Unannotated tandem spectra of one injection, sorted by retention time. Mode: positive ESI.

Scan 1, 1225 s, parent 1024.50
strong (>30%): 527.1826
medium (5-30%): 441.1949 525.2797 528.1845 529.1826 541.2666 712.5072 1000.6437 1001.5659 1002.0715 1002.5203 1002.6058 1003.0913 1003.6254 1005.6124 1009.5894 1010.0643 1010.5769 1010.7363 1011.5805 1012.5388 1012.7048 1013.1292 1013.6548 1014.1153 1015.4177 1016.4158 1017.3990 1017.5695 1017.9205 1018.4042 1018.5378 1019.5620 1019.6478 1021.0498 1021.5759

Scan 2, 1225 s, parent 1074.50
strong (>30%): 1051.6088 1053.7439 1054.6031 1055.7003 1056.2863 1056.5869 1056.7084 1058.6516 1059.7808 1061.8116 1062.5981 1063.6497 1064.6135 1066.6814 1066.8353 1067.6218 1068.1316 1068.6288 1068.7462 1069.6321 1070.3719 1070.6481 1071.5217 1071.7261 1072.6067
medium (5-30%): 741.5112 1061.6285 1063.5798 1070.7369

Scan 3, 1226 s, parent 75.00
strong (>30%): 59.0491
medium (5-30%): 53.0023 53.0402 55.0564 60.0497 61.0283 69.0444
weak (<5%): 51.0221 58.8744 65.0399 68.9952 73.0607

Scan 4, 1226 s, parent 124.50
strong (>30%): 58.0646 59.0488 73.0649 118.0860 121.0271
medium (5-30%): 51.0226 55.0530 56.0505 57.0680 58.0322 59.0725 65.0366 67.0531 68.9966 69.0700 72.0807 77.0368 79.0532 81.0680 89.0581 91.0517 93.0318 93.0564 100.0752 105.0700 106.0614 107.0595 108.0798 109.0108 109.0719 112.8935 114.0908 117.0552 120.0810 121.0957 122.0936

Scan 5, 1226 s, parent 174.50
strong (>30%): 149.0202 158.1518
medium (5-30%): 55.0526 57.0689 65.0366 67.0534 69.0673 73.0636 77.0373 79.0544 91.0536 93.0674 102.0887 105.0673 107.0503 115.0548 117.0663 121.0255 122.0651 130.0663 131.0828 133.0620 133.0990 135.0431 135.1021 152.1410 156.0844 158.0969 159.1532 162.1083 163.0350 163.1197 164.1160 170.0946 171.1469 172.0924

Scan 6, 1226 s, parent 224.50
strong (>30%): 149.0226 205.1584 220.1837
medium (5-30%): 55.0534 57.0691 67.0529 69.0686 73.0626 79.0538 81.0678 91.0536 93.0678 95.0839 119.0839 121.0279 121.1008 129.0655 131.0873 133.1005 135.1148 141.0016 145.0986 147.1180 150.0270 159.0654 161.0972 177.0595 177.1264 203.0653 206.1628 207.1669 217.1092 219.1755 219.2094 221.1529 222.1146

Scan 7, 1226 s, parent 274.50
strong (>30%): 149.0240
medium (5-30%): 57.0699 69.0704 81.0708 83.0850 95.0853 121.1016 135.1180 150.0270 205.0871 219.2099 237.2213 256.3013 263.2360 269.2463
weak (<5%): 55.0553 67.0548 93.0701 107.0856 109.1022 121.0308 149.1331 163.1491 201.0476 245.2279 270.2512 270.2771

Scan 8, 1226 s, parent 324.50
strong (>30%): 81.0703 95.0860 121.1008 129.0188 133.1006 135.1184 139.0029 147.0806 157.0136 175.1484 185.0825 219.2114 237.2201 245.2277 263.2377 269.2491 281.2540 304.2998 309.2384 319.2983 321.2433
medium (5-30%): 69.0708 83.0860 109.1010 119.0865 137.1336 151.0992 155.1080 161.1319 217.0369 270.2520 282.2530 301.2933 310.2592 317.1166 320.2866

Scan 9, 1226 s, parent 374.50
strong (>30%): 105.0693 129.0178 149.0237 185.0801 195.1224 259.1531 333.2784 357.2795 369.1614
medium (5-30%): 95.0839 111.0067 112.8937 133.0916 135.1146 139.0026 186.0821 266.9983 307.2595 331.2634 336.3245 341.2615 343.2586 345.2745 347.2914 351.2510 352.2372 355.0657 355.2719 358.2832 360.3564 361.2643 363.2969 365.2715 368.3895 369.3048 371.3076

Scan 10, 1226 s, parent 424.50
strong (>30%): 129.0183 139.0027 157.0134 185.0809 186.0855 217.0341 259.1533 273.0966 329.1591
medium (5-30%): 111.0081 130.0216 140.0060 158.0173 187.0886 213.0757 214.0789 257.0732 260.1574 269.1381 274.1006 287.1495 330.1633 361.2220 362.2263 365.1910 403.2322 404.2358 415.2416
weak (<5%): 185.1252 218.0382 239.1487 331.1603 357.2767 413.3451

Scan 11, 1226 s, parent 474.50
strong (>30%): 105.0704 411.3260 429.3376 447.3528 465.3601
medium (5-30%): 119.0492 249.1134 279.2322 305.2492 341.0174 369.1708 383.1505 387.3232 389.3419 401.3438 403.3523 405.3387 412.3312 413.3391 415.3569 430.3435 431.3513 432.3522 433.3645 445.1208 445.3315 448.3509 449.3585 451.3598 453.2030 455.3459 459.3130 463.3421 466.3649 467.3662 468.3867

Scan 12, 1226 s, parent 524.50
strong (>30%): 105.0703 249.1136 489.2289 490.2341 503.3159
medium (5-30%): 119.0505 184.0738 223.1693 281.0543 369.1704 370.1747 383.1474 465.3648 473.3628 475.3828 483.3803 491.2342 501.3006 501.3972 502.3970 504.3206 505.3281 506.2486 506.3400 507.3600 508.3756 509.3840 510.3917 511.3837 512.4187 513.3555 517.3829 519.3082 520.3423 521.3233 522.3387

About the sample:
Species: Homo sapiens
MS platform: TripleTOF 5600+
Method: SWATH positive mode
Material: serum
Clinical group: NASH with hepatocellular carcinoma
Data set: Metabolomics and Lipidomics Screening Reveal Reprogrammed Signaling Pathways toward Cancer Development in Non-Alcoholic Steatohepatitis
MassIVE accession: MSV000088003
